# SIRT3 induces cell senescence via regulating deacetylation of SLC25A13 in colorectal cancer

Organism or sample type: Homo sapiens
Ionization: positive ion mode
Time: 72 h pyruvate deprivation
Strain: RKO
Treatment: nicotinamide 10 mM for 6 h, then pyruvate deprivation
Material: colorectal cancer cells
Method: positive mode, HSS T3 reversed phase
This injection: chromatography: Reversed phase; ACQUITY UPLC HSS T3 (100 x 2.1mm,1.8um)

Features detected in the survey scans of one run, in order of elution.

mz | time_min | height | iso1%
812.538 | 13.49 | 8.5e5 | -
308.643 | 13.49 | 8.2e5 | -
125.964 | 13.49 | 6.9e5 | -
478.327 | 13.49 | 6.5e5 | -
82.053 | 13.49 | 6.2e5 | -
244.997 | 13.49 | 6.1e5 | -
174.956 | 13.49 | 5.9e5 | -
115.964 | 13.50 | 4.5e6 | -
198.016 | 13.50 | 3.7e6 | -
181.977 | 13.50 | 2.7e6 | -
108.517 | 13.50 | 2.5e6 | -
288.631 | 13.50 | 2.5e6 | -
112.967 | 13.50 | 2.1e6 | -
193.006 | 13.50 | 1.9e6 | -
166.982 | 13.50 | 1.3e6 | -
116.524 | 13.50 | 1.1e6 | -
446.235 | 13.50 | 9.2e5 | -
237.019 | 13.50 | 9.2e5 | -
81.045 | 13.50 | 8.8e5 | -
99.011 | 13.50 | 8.4e5 | -
524.296 | 13.50 | 6.8e5 | -
332.909 | 13.50 | 5.7e5 | -
88.509 | 13.52 | 2.8e6 | -
110.016 | 13.52 | 2.4e6 | -
287.638 | 13.52 | 2.3e6 | -
296.145 | 13.52 | 1.6e6 | -
393.738 | 13.52 | 1.4e6 | -
179.985 | 13.52 | 1.3e6 | -
136.999 | 13.52 | 1.2e6 | -
281.140 | 13.52 | 8.8e5 | -
406.746 | 13.52 | 8.2e5 | -
234.955 | 13.52 | 7.4e5 | -
122.964 | 13.52 | 4.8e5 | -
170.984 | 13.53 | 2.5e6 | -
97.969 | 13.53 | 1.9e6 | -
407.754 | 13.53 | 1.7e6 | 55
299.911 | 13.53 | 1.3e6 | -
131.035 | 13.53 | 1.2e6 | -
166.954 | 13.53 | 1.2e6 | -
168.483 | 13.53 | 1.1e6 | -
129.535 | 13.53 | 1.0e6 | -
137.987 | 13.53 | 9.7e5 | -
119.013 | 13.53 | 8.0e5 | -
305.246 | 13.53 | 4.2e5 | -
170.977 | 13.53 | 3.8e5 | -
110.518 | 13.54 | 5.0e6 | -
328.914 | 13.54 | 5.0e6 | -
110.520 | 13.54 | 4.9e6 | -
180.989 | 13.54 | 4.8e6 | -
84.045 | 13.54 | 4.5e6 | -
99.014 | 13.54 | 4.3e6 | -
267.124 | 13.54 | 3.4e6 | 21
153.010 | 13.54 | 2.7e6 | -
194.021 | 13.54 | 1.3e6 | -
137.037 | 13.54 | 1.2e6 | -
211.003 | 13.54 | 7.3e5 | -
156.975 | 13.54 | 6.7e5 | -
420.762 | 13.54 | 6.5e5 | -
183.981 | 13.54 | 5.7e5 | -
222.015 | 13.54 | 4.9e5 | -
125.529 | 13.56 | 2.3e6 | -
90.009 | 13.56 | 2.3e6 | -
326.919 | 13.56 | 7.9e5 | -
156.993 | 13.56 | 6.9e5 | -
139.998 | 13.56 | 6.6e5 | -
199.029 | 13.56 | 5.6e5 | -
77.999 | 13.57 | 2.3e6 | -
167.998 | 13.57 | 1.2e6 | -
140.951 | 13.57 | 1.0e6 | -
200.995 | 13.57 | 9.8e5 | -
288.139 | 13.57 | 7.4e5 | -
170.980 | 13.57 | 6.6e5 | -
145.985 | 13.57 | 6.5e5 | -
139.963 | 13.57 | 5.6e5 | -
213.982 | 13.59 | 2.7e6 | -
155.986 | 13.59 | 1.3e6 | -
287.887 | 13.59 | 1.2e6 | -
197.020 | 13.59 | 1.1e6 | -
110.025 | 13.59 | 1.1e6 | -
318.885 | 13.59 | 9.6e5 | -
173.000 | 13.59 | 6.8e5 | -
96.961 | 13.59 | 6.3e5 | -
175.491 | 13.59 | 5.1e5 | -
155.990 | 13.60 | 4.3e6 | -
110.016 | 13.60 | 2.2e6 | -
183.985 | 13.60 | 9.2e5 | -
313.927 | 13.60 | 4.5e5 | -
124.956 | 13.60 | 4.1e5 | -
155.052 | 13.60 | 3.8e5 | -
97.514 | 13.61 | 4.6e6 | -
111.968 | 13.61 | 2.2e6 | -
154.984 | 13.61 | 1.3e6 | -
129.958 | 13.61 | 1.2e6 | -
154.983 | 13.61 | 1.2e6 | -
107.517 | 13.61 | 1.1e6 | -
119.025 | 13.61 | 8.8e5 | -
114.964 | 13.61 | 7.7e5 | -
305.898 | 13.61 | 3.5e5 | -
110.012 | 13.61 | 3.4e5 | -
109.524 | 13.63 | 1.6e6 | -
194.117 | 13.63 | 4.0e5 | -
197.979 | 13.63 | 3.7e5 | -
154.996 | 13.64 | 9.4e5 | -
215.979 | 13.64 | 7.5e5 | -
153.998 | 13.64 | 6.2e5 | -
118.065 | 13.64 | 6.0e5 | -
158.002 | 13.64 | 4.9e5 | -
188.511 | 13.64 | 4.6e5 | -
171.034 | 13.64 | 3.6e5 | -
174.953 | 13.66 | 1.4e6 | -
300.919 | 13.66 | 3.8e5 | -
294.861 | 13.66 | 3.4e5 | -
193.988 | 13.66 | 3.3e5 | -
172.956 | 13.67 | 3.6e6 | -
304.890 | 13.67 | 8.9e5 | -
147.970 | 13.67 | 3.6e5 | -
241.001 | 13.69 | 1.7e6 | -
110.028 | 13.69 | 3.4e5 | -
138.495 | 13.69 | 3.1e5 | -
102.091 | 13.70 | 2.2e6 | -
110.060 | 13.70 | 1.1e6 | -
119.523 | 13.70 | 5.0e5 | -
225.028 | 13.70 | 3.7e5 | -
143.039 | 13.71 | 9.5e5 | -
184.002 | 13.73 | 4.9e5 | -
199.974 | 13.74 | 4.0e6 | -
154.984 | 13.80 | 4.1e5 | -
425.760 | 13.82 | 4.1e5 | -
259.893 | 13.82 | 3.6e5 | -
295.940 | 13.82 | 3.4e5 | -
283.909 | 13.83 | 2.4e6 | -
280.914 | 13.83 | 2.0e6 | -
241.882 | 13.83 | 1.6e6 | -
258.885 | 13.83 | 1.5e6 | -
284.908 | 13.83 | 1.3e6 | -
354.839 | 13.83 | 1.2e6 | -
254.914 | 13.83 | 1.0e6 | -
266.937 | 13.83 | 8.8e5 | -
353.831 | 13.83 | 7.8e5 | -
281.912 | 13.83 | 5.9e5 | -
253.906 | 13.83 | 4.8e5 | -
325.936 | 13.83 | 4.4e5 | -
271.917 | 13.83 | 3.8e5 | -
286.905 | 13.83 | 3.7e5 | -
112.039 | 13.85 | 4.0e5 | -
102.091 | 13.86 | 2.3e6 | -
136.061 | 13.86 | 1.8e6 | -
112.519 | 13.86 | 5.3e5 | -
108.068 | 13.86 | 3.4e5 | -
138.995 | 13.88 | 2.4e6 | -
110.017 | 13.89 | 4.7e5 | -
242.034 | 13.91 | 3.5e6 | 9
227.982 | 13.91 | 1.9e6 | -
217.997 | 13.91 | 4.5e5 | -
128.950 | 13.92 | 2.2e6 | -
197.992 | 13.94 | 9.7e5 | -
633.950 | 13.97 | 3.9e5 | 56
405.007 | 13.97 | 3.7e5 | -
112.520 | 14.00 | 4.9e5 | -
214.039 | 14.00 | 4.7e5 | -
172.992 | 14.00 | 3.4e5 | -
131.974 | 14.03 | 2.5e6 | -
294.861 | 14.04 | 4.0e5 | -
115.964 | 14.06 | 1.4e6 | -
111.984 | 14.08 | 1.2e6 | -
276.895 | 14.08 | 6.4e5 | -
275.888 | 14.08 | 4.0e5 | -
169.997 | 14.10 | 9.8e5 | -
115.017 | 14.13 | 4.2e5 | -
115.964 | 14.24 | 1.3e6 | -
145.049 | 14.43 | 5.2e6 | -
99.014 | 14.48 | 5.3e5 | -
88.023 | 14.80 | 3.3e5 | -
115.039 | 14.82 | 2.1e6 | -
